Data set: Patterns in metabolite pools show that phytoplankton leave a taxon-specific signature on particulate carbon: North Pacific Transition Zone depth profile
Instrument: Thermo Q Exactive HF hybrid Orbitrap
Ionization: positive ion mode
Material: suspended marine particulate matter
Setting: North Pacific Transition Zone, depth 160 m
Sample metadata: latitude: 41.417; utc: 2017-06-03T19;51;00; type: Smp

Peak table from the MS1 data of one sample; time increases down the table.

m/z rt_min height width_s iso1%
228.069 0.08 1.8e5 4 -
210.058 0.08 1.6e5 4 -
226.053 0.08 4.2e4 3 -
136.022 0.10 2.4e5 5 -
102.055 0.10 1.0e5 5 -
119.069 0.10 4.3e4 4 -
233.112 0.10 4.1e4 3 -
215.164 0.10 4.0e4 4 -
138.066 0.12 2.2e5 5 -
100.040 0.12 2.2e5 5 -
115.050 0.12 1.9e5 4 -
107.061 0.12 1.9e5 3 -
154.061 0.12 1.3e5 6 -
127.050 0.12 1.2e5 3 -
202.108 0.12 1.0e5 6 -
93.022 0.12 7.4e4 7 -
112.076 0.13 1.8e5 11 -
155.118 0.13 8.0e4 7 -
89.035 0.13 8.0e4 4 -
73.077 0.13 6.7e4 5 -
66.034 0.13 5.2e4 10 -
115.095 0.13 4.4e4 8 -
151.012 0.15 2.0e5 9 -
228.123 0.15 1.9e5 12 -
339.264 0.15 1.7e5 6 -
285.181 0.15 1.6e5 16 -
270.148 0.15 1.3e5 7 -
327.337 0.15 1.3e5 6 -
358.233 0.15 1.3e5 5 -
381.238 0.15 1.1e5 7 -
286.212 0.15 1.0e5 6 -
309.041 0.15 1.0e5 10 -
89.108 0.15 9.0e4 13 -
520.355 0.15 8.7e4 4 -
433.255 0.15 8.5e4 5 -
62.982 0.15 8.0e4 37 -
338.092 0.15 6.4e4 4 -
323.269 0.15 5.7e4 9 -
211.108 0.15 5.5e4 11 -
302.223 0.15 4.7e4 11 -
273.181 0.15 4.6e4 5 -
274.165 0.15 3.9e4 8 -
318.170 0.15 3.8e4 5 -
145.097 0.15 3.8e4 40 -
256.132 0.15 3.8e4 7 -
262.144 0.15 3.6e4 9 -
240.171 0.15 3.5e4 10 -
144.077 0.16 3.7e4 35 -
357.967 0.18 1.1e5 13 -
336.180 0.18 1.0e5 15 -
239.944 0.18 6.2e4 14 -
218.129 0.18 4.0e4 71 -
244.133 0.18 3.5e4 23 -
398.994 0.20 2.2e5 17 -
128.954 0.20 1.3e5 47 -
272.970 0.20 1.1e5 87 -
384.978 0.20 9.7e4 13 -
122.060 0.20 8.4e4 48 -
237.946 0.20 5.9e4 13 -
386.976 0.20 5.2e4 12 -
339.920 0.21 5.2e4 97 -
212.033 0.23 7.2e4 46 -
359.965 0.23 4.3e4 12 -
60.081 0.24 9.5e4 36 -
106.065 0.24 6.9e4 31 -
400.992 0.26 1.1e5 17 -
212.894 0.26 3.5e4 10 -
136.076 0.27 6.3e4 60 -
256.059 0.27 5.2e4 87 -
108.081 0.29 1.6e5 38 -
164.093 0.33 3.6e4 20 -
73.532 0.33 3.5e4 16 -
357.098 0.35 1.9e5 52 -
235.081 0.35 1.1e5 303 -
259.255 0.35 4.3e4 116 -
110.080 0.35 3.7e4 7 -
111.075 0.37 3.7e4 14 -
130.065 0.38 1.1e5 37 -
105.043 0.38 1.1e5 80 -
180.044 0.40 5.8e4 27 -
163.033 0.40 3.9e4 18 -
124.041 0.41 1.7e5 10 -
166.109 0.41 3.5e4 24 -
194.093 0.43 3.6e4 39 -
356.279 0.49 8.0e4 153 -
536.165 0.49 4.3e4 60 -
336.326 0.50 4.1e4 22 -
204.113 0.50 3.8e4 35 -
249.185 0.52 5.8e4 82 -
130.134 0.52 4.3e4 125 -
93.045 0.52 3.4e4 83 -
151.035 0.53 4.3e4 125 -
115.087 0.53 4.0e4 104 -
104.107 0.53 3.7e4 36 -
73.077 0.55 5.7e4 36 -
115.557 0.55 4.1e4 19 -
131.162 0.55 4.1e4 60 -
117.102 0.55 3.8e4 89 -
152.118 0.55 3.6e4 31 -
136.112 0.55 3.5e4 48 -
353.352 0.57 4.1e4 29 -
262.144 0.57 3.6e4 5 -
158.096 0.57 3.5e4 19 -
177.055 0.58 3.4e4 42 -
124.041 0.60 1.6e5 36 -
313.996 0.61 7.7e4 71 -
122.547 0.61 3.9e4 32 -
142.052 0.61 3.4e4 15 -
193.144 0.64 4.1e4 34 -
122.097 0.66 6.4e4 96 -
149.117 0.66 4.1e4 69 -
446.169 0.67 8.7e4 81 -
170.129 0.67 4.4e4 122 -
340.029 0.70 4.0e4 80 -
179.118 0.75 5.6e4 60 -
229.118 0.75 4.7e4 96 -
147.977 0.76 4.1e4 71 -
111.075 0.78 3.7e4 43 -
339.622 0.79 6.8e4 30 -
167.101 0.79 3.5e4 22 -
313.044 0.82 5.1e4 92 -
195.113 0.84 4.8e4 124 -
288.144 0.84 3.4e4 58 -
551.210 0.84 3.4e4 21 -
105.045 0.87 4.3e4 147 -
152.118 0.88 3.7e4 58 -
236.073 0.90 7.9e4 160 -
221.128 0.90 4.4e4 100 -
328.202 0.90 4.1e4 16 -
158.096 0.90 3.7e4 36 -
467.134 0.93 4.5e4 74 -
144.077 0.93 3.8e4 54 -
183.113 0.93 3.4e4 13 -
447.161 0.96 4.3e4 84 -
331.201 0.98 4.1e4 67 -
446.865 0.98 4.0e4 64 -
311.020 0.98 3.8e4 44 -
166.109 0.98 3.6e4 50 -
165.077 0.99 4.0e4 81 -
283.165 1.01 3.6e4 32 -
64.065 1.01 3.4e4 14 -
191.129 1.04 4.7e4 67 -
285.030 1.05 6.6e4 79 -
284.295 1.08 3.7e4 14 -
194.093 1.08 3.4e4 31 -
195.124 1.10 4.9e4 5 -
244.263 1.10 4.1e4 54 -
272.150 1.10 3.5e4 10 -
354.051 1.11 4.0e4 116 -
445.666 1.13 3.6e4 30 -
164.093 1.14 3.9e4 90 -
166.083 1.19 4.3e4 66 -
276.093 1.19 4.1e4 104 -
196.144 1.19 4.0e4 111 -
550.709 1.20 7.3e4 68 -
115.557 1.20 4.0e4 39 -
126.055 1.20 4.0e4 81 -
201.113 1.20 3.4e4 26 -
353.352 1.22 3.7e4 54 -
177.077 1.23 4.3e4 101 -
199.181 1.23 3.8e4 110 -
656.253 1.25 1.8e5 110 31
150.091 1.25 4.4e4 90 -
124.041 1.27 1.6e5 28 -
425.178 1.27 4.8e4 107 -
336.326 1.27 4.3e4 57 -
114.055 1.27 3.6e4 64 -
193.144 1.33 4.4e4 51 -
189.002 1.33 4.2e4 16 -
149.060 1.34 3.7e4 11 -
174.103 1.37 3.7e4 80 -
106.053 1.37 3.7e4 48 -
373.962 1.39 4.4e4 76 -
373.093 1.40 1.5e5 61 -
244.119 1.40 3.5e4 42 -
147.055 1.42 3.5e4 54 -
158.081 1.43 3.6e4 83 -
251.985 1.48 4.0e4 46 -
283.165 1.48 3.6e4 18 -
145.097 1.51 3.6e4 54 -
176.093 1.51 3.5e4 31 -
161.082 1.51 3.4e4 7 -
213.114 1.51 3.4e4 11 -
113.084 1.52 3.7e4 81 -
329.125 1.52 3.4e4 30 -
554.176 1.54 1.2e5 5 52
628.195 1.54 9.7e4 5 -
480.157 1.54 9.5e4 5 -
629.195 1.54 7.7e4 4 -
702.213 1.54 6.6e4 4 -
371.101 1.54 5.0e4 4 -
355.263 1.54 4.1e4 7 -
236.910 1.54 3.9e4 39 -
389.111 1.55 8.7e4 5 -
297.082 1.55 4.9e4 5 -
383.295 1.55 3.6e4 5 -
299.161 1.57 4.4e4 17 -
322.243 1.58 8.0e4 21 -
223.063 1.58 6.4e4 8 -
169.086 1.58 5.1e4 4 -
244.133 1.58 3.9e4 64 -
415.285 1.60 7.7e4 9 -
304.232 1.60 7.2e4 14 -
399.290 1.60 6.9e4 9 -
304.175 1.60 4.8e4 7 -
357.280 1.61 1.4e5 6 -
354.232 1.61 6.3e4 6 -
346.222 1.61 5.1e4 5 -
336.222 1.61 4.4e4 5 -
117.070 1.61 4.4e4 5 -
417.301 1.63 1.0e5 11 -
320.227 1.63 8.8e4 8 -
373.275 1.63 8.8e4 15 -
279.159 1.63 5.5e4 44 -
336.326 1.63 3.7e4 16 -
404.206 1.65 8.2e4 6 -
432.238 1.65 7.1e4 8 -
415.211 1.65 5.9e4 10 -
313.143 1.65 5.5e4 54 -
433.295 1.65 5.4e4 13 -
387.180 1.65 4.7e4 4 -
223.096 1.65 4.5e4 27 -
316.285 1.65 4.1e4 60 -
177.055 1.65 4.0e4 28 -
218.129 1.65 3.8e4 23 -
265.104 1.66 1.4e5 5 -
389.269 1.66 1.0e5 8 -
249.148 1.66 6.5e4 5 -
190.050 1.66 4.4e4 101 -
316.321 1.68 1.5e5 11 -
275.143 1.68 4.2e4 12 -
187.097 1.68 4.2e4 31 -
179.126 1.68 3.4e4 7 -
163.075 1.69 1.7e5 6 -
239.128 1.69 1.1e5 6 -
158.154 1.69 1.0e5 6 -
255.159 1.69 6.2e4 5 -
272.185 1.69 5.3e4 5 -
320.171 1.69 3.9e4 4 -
181.122 1.69 3.9e4 4 -
101.060 1.69 3.8e4 13 -
100.051 1.69 3.4e4 16 -
401.306 1.71 1.5e5 9 -
228.196 1.71 1.4e5 19 -
157.170 1.71 1.2e5 121 -
268.154 1.71 9.4e4 6 -
338.237 1.71 9.0e4 12 -
251.128 1.71 8.1e4 7 -
98.985 1.71 7.6e4 5 -
192.138 1.71 6.7e4 7 -
119.086 1.71 4.3e4 7 -
139.075 1.71 3.7e4 16 -
256.175 1.72 2.1e5 7 17
173.081 1.72 1.3e5 5 -
435.312 1.72 7.1e4 7 -
188.128 1.72 5.3e4 19 -
396.241 1.72 5.0e4 5 -
155.070 1.72 4.8e4 5 -
111.044 1.72 4.3e4 4 -
445.332 1.72 3.7e4 5 -
113.060 1.74 1.3e5 6 -
236.149 1.74 5.8e4 4 -
207.159 1.74 4.4e4 5 -
607.328 1.74 4.1e4 4 -
356.227 1.75 1.6e5 9 21
105.034 1.75 5.7e4 11 -
115.557 1.75 3.8e4 19 -
149.060 1.77 2.3e5 5 -
163.133 1.77 1.3e5 7 -
211.097 1.77 8.9e4 5 -
251.185 1.77 8.6e4 5 -
220.133 1.77 7.2e4 9 -
148.106 1.77 6.9e4 11 -
245.159 1.77 6.3e4 7 -
180.159 1.77 6.3e4 4 -
205.122 1.77 5.5e4 11 -
223.133 1.77 4.5e4 10 -
211.133 1.77 3.8e4 10 -
274.274 1.78 5.1e4 33 -
95.050 1.78 4.8e4 38 -
169.122 1.78 4.4e4 13 -
197.117 1.80 3.8e4 13 -
97.065 1.81 4.6e4 28 -
131.086 1.81 3.5e4 16 -
229.144 1.81 3.5e4 10 -
171.149 1.83 2.3e5 393 -
183.102 1.83 1.2e5 6 -
149.117 1.83 9.3e4 5 -
73.065 1.83 7.3e4 5 -
191.107 1.83 5.5e4 7 -
345.211 1.83 4.4e4 13 -
149.096 1.83 3.6e4 22 -
419.316 1.84 1.0e5 8 -
218.139 1.84 6.2e4 5 -
162.091 1.84 5.6e4 15 -
520.333 1.84 5.1e4 5 -
198.185 1.84 4.5e4 5 -
150.091 1.84 4.2e4 28 -
117.070 1.84 4.1e4 5 -
209.117 1.84 3.8e4 5 -
172.133 1.86 1.8e5 9 -
476.306 1.86 1.1e5 6 -
318.191 1.86 5.8e4 9 -
244.133 1.86 5.3e4 18 -
313.996 1.86 5.1e4 27 -
141.091 1.86 4.5e4 6 -
380.246 1.86 4.3e4 6 -
156.138 1.86 4.0e4 25 -
137.096 1.86 3.9e4 18 -
329.216 1.87 4.2e4 10 -
432.280 1.89 2.3e5 6 22
178.036 1.89 1.9e5 5 -
193.144 1.89 1.2e5 6 -
114.037 1.89 7.8e4 5 -
231.143 1.89 6.0e4 5 -
210.170 1.89 4.7e4 5 -
244.154 1.89 3.5e4 7 -
344.207 1.90 4.0e4 19 -
227.128 1.90 4.0e4 6 -
191.031 1.93 1.8e5 5 -
262.144 1.93 8.4e4 15 -
283.165 1.93 5.0e4 14 -
214.127 1.93 3.7e4 15 -
327.201 1.95 9.8e4 6 -
284.295 1.96 4.1e4 17 -
91.095 1.96 4.0e4 125 -
193.002 1.96 3.7e4 16 -
222.149 1.98 4.4e4 127 -
145.097 1.98 3.6e4 27 -
193.127 2.00 5.0e4 4 -
305.244 2.00 4.5e4 4 -
256.263 2.00 4.2e4 99 -
218.129 2.00 4.0e4 23 -
113.084 2.00 3.4e4 26 -
215.129 2.00 3.4e4 9 -
98.060 2.01 1.1e5 6 -
63.058 2.01 4.0e4 89 -
192.159 2.03 2.3e5 5 -
123.092 2.03 1.5e5 398 -
143.107 2.03 1.1e5 5 -
167.107 2.03 8.5e4 11 -
125.096 2.03 5.1e4 26 -
198.185 2.03 4.4e4 6 -
301.115 2.04 5.8e4 5 -
185.117 2.04 4.8e4 10 -
313.044 2.04 4.6e4 22 -
298.165 2.04 4.5e4 16 -
130.065 2.04 3.9e4 10 -
268.154 2.04 3.5e4 13 -
418.264 2.06 5.3e4 5 -
356.938 2.06 5.2e4 100 -
180.102 2.07 1.3e5 10 -
166.134 2.07 4.4e4 7 -
140.107 2.07 3.6e4 19 -
148.039 2.07 3.4e4 7 -
467.134 2.07 3.4e4 10 -
207.124 2.09 1.3e5 476 -
458.883 2.09 5.2e4 117 -
301.176 2.09 3.9e4 26 -
165.077 2.09 3.8e4 22 -
280.154 2.09 3.8e4 13 -
138.091 2.10 7.1e4 45 -
374.239 2.10 5.7e4 5 -
173.128 2.10 3.6e4 6 -
210.087 2.12 1.1e5 136 -
402.137 2.12 6.2e4 5 -
117.102 2.12 5.7e4 10 -
182.129 2.12 4.9e4 126 -
152.071 2.12 4.5e4 36 -
373.962 2.12 4.5e4 26 -
302.196 2.13 1.7e5 8 -
253.191 2.15 5.4e4 6 -
446.865 2.15 3.8e4 15 -
326.844 2.16 1.7e5 117 -
173.092 2.16 5.1e4 6 -
153.139 2.16 4.2e4 127 -
174.112 2.16 3.6e4 6 -
212.164 2.18 1.1e5 5 -
177.113 2.18 9.0e4 15 -
230.175 2.18 7.7e4 5 -
133.086 2.18 6.6e4 5 -
132.965 2.18 5.2e4 121 -
164.118 2.18 5.1e4 419 -
244.133 2.18 3.8e4 10 -
336.326 2.18 3.8e4 19 -
259.255 2.18 3.4e4 5 -
234.134 2.18 3.4e4 7 -
145.076 2.19 5.8e4 35 -
177.102 2.19 3.7e4 20 -
135.097 2.21 2.0e5 5 -
155.107 2.21 1.5e5 13 -
109.101 2.21 1.2e5 18 -
172.097 2.21 1.1e5 6 -
246.170 2.21 9.9e4 12 -
244.263 2.21 7.7e4 16 -
107.049 2.21 6.1e4 85 -
194.129 2.21 5.8e4 143 -
73.077 2.21 4.7e4 5 -
204.113 2.21 4.4e4 92 -
199.181 2.21 3.6e4 13 -
